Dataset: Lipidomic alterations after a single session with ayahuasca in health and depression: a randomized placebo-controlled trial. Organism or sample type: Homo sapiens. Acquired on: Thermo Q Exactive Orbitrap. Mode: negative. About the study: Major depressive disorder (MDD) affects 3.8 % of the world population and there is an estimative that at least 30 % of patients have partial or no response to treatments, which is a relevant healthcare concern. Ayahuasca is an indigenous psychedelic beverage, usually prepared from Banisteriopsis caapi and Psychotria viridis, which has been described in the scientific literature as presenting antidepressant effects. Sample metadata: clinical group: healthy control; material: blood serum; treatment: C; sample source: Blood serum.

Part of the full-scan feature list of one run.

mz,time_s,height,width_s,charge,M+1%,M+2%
534.8203,121,9.3e4,28,-,-,-
247.1701,123,1.4e5,5,-,-,-
172.9651,123,1.0e5,24,-,-,-
359.2203,123,9.3e4,5,-,-,-
172.9499,125,9.9e4,75,-,-,-
313.1652,127,8.0e4,98,-,-,-
146.9185,128,7.7e4,22,-,-,-
654.8080,129,1.1e5,83,-,-,-
175.0975,129,8.0e4,112,-,-,-
253.1444,129,7.7e4,31,-,-,-
309.2048,130,2.4e5,6,-,-,-
323.1895,130,1.5e5,7,-,-,-
141.0612,134,1.6e5,7,-,-,-
257.1396,135,8.3e4,82,-,-,-
146.9603,138,1.7e5,46,-,-,-
430.8605,138,8.0e4,24,-,-,-
162.9398,138,7.7e4,13,-,-,-
141.0112,138,3.0e5,13,1,14,-
141.0622,138,1.5e5,10,-,-,-
330.9016,138,1.4e5,14,-,-,-
543.2841,138,1.1e5,12,1,34,-
270.9350,138,1.1e5,21,-,-,-
339.2902,138,8.8e4,57,-,-,-
202.0262,138,7.9e4,11,-,-,-
259.1550,138,7.5e4,24,-,-,-
412.9046,139,1.1e5,12,-,-,-
408.8793,139,8.4e4,11,-,-,-
147.0143,139,7.5e4,5,-,-,-
385.1153,140,3.0e5,5,-,-,-
194.9058,140,1.1e5,69,-,-,-
352.9384,141,7.6e4,32,-,-,-
330.9558,142,1.4e5,164,-,-,-
357.9745,144,7.9e4,78,-,-,-
307.1221,144,1.1e5,5,-,-,-
349.2050,145,2.1e5,7,-,-,-
129.0193,145,1.1e5,80,-,-,-
335.2203,146,2.5e5,7,-,-,-
140.9723,146,1.5e5,24,-,-,-
275.9712,146,8.8e4,31,-,-,-
329.1606,146,8.5e4,55,-,-,-
146.9181,147,7.7e4,24,-,-,-
141.0111,148,2.8e5,27,-,-,-
628.7460,148,7.8e4,27,-,-,-
285.2072,149,8.1e4,61,-,-,-
146.9608,149,1.5e5,26,-,-,-
172.9654,154,9.6e4,26,-,-,-
146.9599,156,1.6e5,21,-,-,-
217.1081,157,7.9e4,89,-,-,-
294.8882,158,3.0e5,85,-,-,-
149.0094,158,7.5e4,28,-,-,-
430.8354,160,2.3e5,73,-,-,-
173.0454,160,8.5e4,94,-,-,-
628.7455,160,7.4e4,10,-,-,-
300.9120,160,1.1e5,62,-,-,-
352.9486,162,1.4e5,77,-,-,-
147.0130,162,8.0e4,24,-,-,-
371.1702,162,7.6e4,61,-,-,-
435.8608,163,1.4e5,59,-,-,-
131.0350,163,7.8e4,68,-,-,-
169.9359,163,7.4e4,24,-,-,-
172.9655,165,9.3e4,24,-,-,-
412.8245,165,7.9e4,57,-,-,-
146.9742,165,7.6e4,19,-,-,-
141.0613,166,1.4e5,16,-,-,-
572.8052,166,1.3e5,54,-,-,-
171.0663,166,8.0e4,39,-,-,-
550.7688,166,8.5e4,88,-,-,-
243.9529,168,8.9e4,36,-,-,-
360.8788,168,7.8e4,30,-,-,-
127.0764,169,9.2e4,18,-,-,-
434.8612,169,4.3e5,81,-,-,-
467.3121,169,2.2e5,10,-,-,-
117.0194,169,9.5e4,74,-,-,-
125.9000,169,8.7e4,51,-,-,-
375.8938,170,2.0e5,74,-,-,-
163.0400,170,8.4e4,74,-,-,-
218.9990,170,7.6e4,13,-,-,-
431.8351,171,9.3e4,41,-,-,-
352.8570,172,8.4e4,77,-,-,-
412.9045,172,7.8e4,13,-,-,-
494.8279,172,1.2e5,61,-,-,-
376.8912,173,1.2e5,77,-,-,-
293.9455,173,1.2e5,59,-,-,-
453.1983,173,1.1e5,6,-,-,-
443.2398,173,7.9e4,7,-,-,-
350.8499,173,7.5e4,40,-,-,-
392.9065,175,3.6e5,157,-,-,-
141.0115,175,2.8e5,16,-,-,-
157.0505,175,8.0e4,83,-,-,-
146.9599,175,1.6e5,18,-,-,-
156.9515,175,1.1e5,134,-,-,-
111.0200,177,7.9e4,57,-,-,-
141.0111,178,2.6e5,24,-,-,-
372.8650,178,1.8e5,70,-,-,-
470.8279,178,9.3e4,68,-,-,-
141.0623,178,1.4e5,13,-,-,-
436.8582,180,9.7e4,24,-,-,-
493.3383,180,8.7e4,23,-,-,-
311.9015,181,4.7e5,87,-,-,-
448.8461,181,1.3e5,61,1,48,-
274.9717,181,4.6e5,86,-,-,-
293.8911,181,4.4e5,83,-,-,-
371.8682,181,2.4e5,97,-,-,-
140.9720,181,1.3e5,52,-,-,-
318.0368,181,7.4e4,31,-,-,-
508.8125,182,1.8e5,54,-,-,-
512.8384,182,1.4e5,61,-,-,-
524.2783,182,1.3e5,7,-,-,-
329.2485,183,3.4e5,7,1,26,-
294.9425,183,9.3e4,85,-,-,-
165.0192,183,8.9e4,78,-,-,-
312.8988,185,3.3e5,119,-,-,-
393.9041,185,2.2e5,123,-,-,-
211.9313,185,1.2e5,29,-,-,-
470.8850,186,1.0e5,80,-,-,-
234.9288,186,1.2e5,87,-,-,-
358.9515,187,1.0e5,29,-,-,-
249.1496,187,7.5e4,24,-,-,-
347.1713,188,2.1e5,8,-,-,-
339.1396,188,1.0e5,4,-,-,-
337.1426,189,1.8e5,6,-,-,-
274.8796,189,9.7e4,10,-,-,-
396.1460,189,8.4e4,33,-,-,-
241.1445,189,8.0e4,93,-,-,-
356.9771,190,1.1e5,40,-,-,-
313.1653,190,1.0e5,25,-,-,-
417.3220,190,8.4e4,27,-,-,-
146.9602,194,1.8e5,31,-,-,-
336.8937,194,1.5e5,67,-,-,-
209.9341,195,2.6e5,159,-,-,-
139.0231,195,7.8e4,28,-,-,-
217.0117,195,2.6e5,11,-,-,-
500.2780,195,1.6e5,6,-,-,-
172.9656,195,7.9e4,10,-,-,-
387.2025,195,7.7e4,41,-,-,-
183.0047,195,7.5e4,24,-,-,-
217.0177,196,1.4e5,5,-,-,-
169.0170,196,9.0e4,9,-,-,-
452.2941,196,8.2e4,58,-,-,-
408.8697,197,1.5e5,32,-,-,-
122.0329,197,8.9e4,50,-,-,-
111.0200,197,8.0e4,15,-,-,-
267.2330,198,3.5e5,10,1,23,-
367.8856,198,8.3e4,42,-,-,-
216.9163,198,1.7e5,7,-,-,-
235.9209,198,9.4e4,53,-,-,-
146.9604,199,1.6e5,29,-,-,-
468.8367,199,9.2e4,9,-,-,-
330.8926,200,2.6e5,65,-,-,-
141.0115,200,2.5e5,11,-,-,-
189.9795,200,2.1e5,9,-,-,-
406.9360,200,1.0e5,41,-,-,-
188.9718,200,9.6e4,63,-,-,-
125.9001,201,9.1e4,31,-,-,-
286.9509,201,9.1e4,19,-,-,-
140.9734,202,1.1e5,11,-,-,-
471.8827,202,8.9e4,14,-,-,-
469.8852,203,3.3e5,124,-,-,-
146.9610,203,1.3e5,6,-,-,-
472.9173,203,8.7e4,6,-,-,-
428.9148,203,1.1e5,42,-,-,-
314.9803,204,1.9e5,55,-,-,-
221.9994,204,1.4e5,35,-,-,-
171.0200,204,9.5e4,101,-,-,-
212.9284,204,7.5e4,34,-,-,-
390.9137,205,2.1e5,49,-,-,-
217.0870,205,2.1e5,19,-,-,-
176.9809,205,2.0e5,15,-,-,-
614.9843,205,1.7e5,35,-,-,-
412.9501,205,9.6e4,26,-,-,-
416.9742,205,7.9e4,9,-,-,-
218.9992,206,4.7e5,61,-,-,-
318.9950,206,4.5e5,21,-,-,-
373.8975,206,3.7e5,94,-,-,-
476.9844,206,3.7e5,13,-,-,-
360.9766,206,3.4e5,37,-,-,-
344.9989,206,2.7e5,20,1,21,-
348.8755,206,2.5e5,85,-,-,-
203.9828,206,2.4e5,40,-,-,-
217.0171,206,2.0e5,8,-,-,-
442.9795,206,1.9e5,29,-,-,-
365.8885,206,1.7e5,108,-,-,-
224.9928,206,1.6e5,30,-,-,-
216.9866,206,1.4e5,15,-,-,-
396.9820,206,1.3e5,39,-,-,-
599.0064,206,1.1e5,12,-,-,-
194.9280,206,1.1e5,40,-,-,-
523.0204,206,9.5e4,18,-,-,-
412.9372,206,7.5e4,7,-,-,-
217.0140,206,4.4e5,46,-,-,-
375.9955,206,4.0e5,28,-,-,-
441.0178,206,4.0e5,18,1,27,-
343.0370,206,3.1e5,12,-,-,-
365.0314,206,2.6e5,23,-,-,-
532.9812,206,2.4e5,26,-,-,-
248.0800,206,1.2e5,6,-,-,-
276.9313,206,1.1e5,49,-,-,-
313.1655,206,1.0e5,5,-,-,-
401.9996,206,8.2e4,29,-,-,-
354.9079,206,7.6e4,16,-,-,-
